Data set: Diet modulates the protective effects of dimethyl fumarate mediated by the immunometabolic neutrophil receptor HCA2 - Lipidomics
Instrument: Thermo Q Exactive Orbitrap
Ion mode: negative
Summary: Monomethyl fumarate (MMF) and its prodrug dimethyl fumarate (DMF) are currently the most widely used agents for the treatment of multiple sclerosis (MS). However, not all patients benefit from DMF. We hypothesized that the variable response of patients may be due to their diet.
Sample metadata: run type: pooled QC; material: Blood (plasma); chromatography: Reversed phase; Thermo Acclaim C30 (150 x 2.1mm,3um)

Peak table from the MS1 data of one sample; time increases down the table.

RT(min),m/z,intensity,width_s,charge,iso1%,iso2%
5.73,1008.4699,7.9e5,10,1,48,-
5.73,1076.4563,5.9e5,16,1,53,-
5.73,759.4912,3.9e5,10,1,29,-
5.73,848.5326,3.0e5,7,-,-,-
5.73,794.4787,2.7e5,10,-,-,-
5.73,827.4794,2.7e5,14,-,-,-
5.73,895.4666,2.2e5,14,-,-,-
5.73,963.4525,1.6e5,12,-,-,-
5.73,984.5086,1.6e5,10,-,-,-
5.73,588.4307,1.6e5,14,-,-,-
5.73,459.3274,1.1e5,16,-,-,-
5.76,634.4465,5.5e5,14,1,42,-
5.76,821.4961,3.8e5,10,1,58,-
5.76,1144.4424,3.0e5,10,-,-,-
5.76,803.5318,2.7e5,9,-,-,-
5.76,998.4410,2.5e5,10,-,-,-
5.76,1212.4321,2.4e5,12,-,-,-
5.76,615.9453,1.5e5,14,-,-,-
5.76,1031.4421,1.5e5,12,-,-,-
5.76,930.4571,1.2e5,12,-,-,-
5.76,575.4695,1.1e5,33,-,-,-
5.76,503.4112,1.0e5,16,-,-,-
5.76,534.9266,9.1e4,75,-,-,-
5.76,502.3978,7.8e4,16,-,-,-
5.81,383.1895,4.7e5,8,-,-,-
5.81,315.0417,2.5e5,17,-,-,-
5.81,520.9107,2.0e5,105,-,-,-
5.81,293.1765,1.6e5,14,-,-,-
5.85,1342.7492,8.4e5,9,1,77,-
5.85,717.5201,6.2e5,12,-,-,-
5.85,650.4407,3.7e5,19,1,40,-
5.85,657.4986,3.7e5,9,-,-,-
5.85,590.4198,2.9e5,9,-,-,-
5.85,1410.7365,1.6e5,9,-,-,-
5.85,602.9143,1.1e5,7,-,-,-
5.85,351.2519,9.9e4,7,-,-,-
5.85,853.4946,6.9e4,9,-,-,-
5.89,780.5469,1.1e5,8,-,-,-
5.89,881.5207,6.4e4,8,1,62,-
5.89,896.3776,6.3e4,10,-,-,-
5.89,523.3771,4.8e4,6,-,-,-
5.89,632.9248,4.1e4,58,-,-,-
5.93,624.4260,5.7e5,15,1,39,7
5.93,564.4044,4.8e5,12,1,32,6
5.93,865.5044,9.6e4,13,1,55,-
5.93,692.4144,9.5e4,14,1,33,-
5.93,971.6269,7.7e4,8,1,65,-
5.93,660.4624,5.9e4,14,1,38,-
5.93,828.3894,5.2e4,14,-,-,-
5.93,339.3271,4.3e4,10,-,-,-
5.96,720.4840,1.7e5,14,1,33,-
5.96,619.4230,9.1e4,10,-,-,-
5.96,593.4070,7.6e4,8,-,-,-
5.96,901.5475,4.3e4,9,1,48,-
5.96,860.5681,4.2e4,14,-,-,-
5.99,770.4999,1.2e5,13,1,43,-
5.99,1442.7813,4.7e4,9,1,97,52
5.99,1259.7132,4.6e4,9,1,75,-
6.02,1368.7662,1.7e5,16,1,76,30
6.02,642.4968,5.2e4,9,-,-,-
6.02,1436.7528,4.4e4,16,1,75,-
6.02,688.5039,4.3e4,9,-,-,-
6.06,602.4474,3.9e5,12,1,35,-
6.06,490.3579,9.1e4,9,1,30,-
6.06,594.3935,3.7e4,18,1,53,-
6.08,536.3888,2.5e5,13,1,33,7
6.08,655.4235,6.4e4,9,1,46,-
6.08,604.3772,5.5e4,13,1,38,-
6.08,806.5632,4.7e4,9,1,61,-
6.11,560.4364,7.6e5,11,1,34,5
6.11,590.4471,3.1e5,10,1,35,5
6.11,640.3693,1.1e5,11,1,41,-
6.11,572.4366,6.3e4,11,-,-,-
6.11,778.5326,4.0e4,11,1,48,-
6.14,842.5573,1.5e5,14,1,55,-
6.14,691.4582,4.3e4,10,1,46,-
6.14,1472.8112,3.8e4,10,1,64,-
6.17,746.4997,5.7e5,11,1,40,10
6.17,780.5471,4.3e5,9,1,48,12
6.17,686.4781,1.4e5,12,1,39,9
6.17,693.5206,1.1e5,10,1,39,-
6.17,841.5032,9.1e4,14,1,52,17
6.17,633.4991,7.5e4,10,1,35,-
6.17,848.5350,7.5e4,9,1,44,-
6.17,866.5569,6.3e4,22,1,47,-
6.17,950.4627,5.1e4,11,-,-,-
6.20,814.4878,6.3e4,12,1,40,-
6.20,1550.8435,5.4e4,10,1,72,-
6.20,882.4758,5.1e4,11,1,43,-
6.20,1018.4499,3.7e4,13,-,-,-
6.22,579.3913,2.9e5,11,1,35,8
6.22,705.5199,2.3e5,9,1,44,10
6.22,753.4573,2.0e5,11,1,38,11
6.22,601.3735,9.9e4,9,1,36,-
6.22,737.5485,5.2e4,9,1,47,-
6.22,820.5714,3.7e4,14,1,59,-
6.26,645.4988,1.5e5,12,1,35,7
6.26,818.5575,7.5e4,16,-,-,-
6.29,762.5093,1.2e5,13,1,48,16
6.29,1339.7058,7.5e4,11,1,75,36
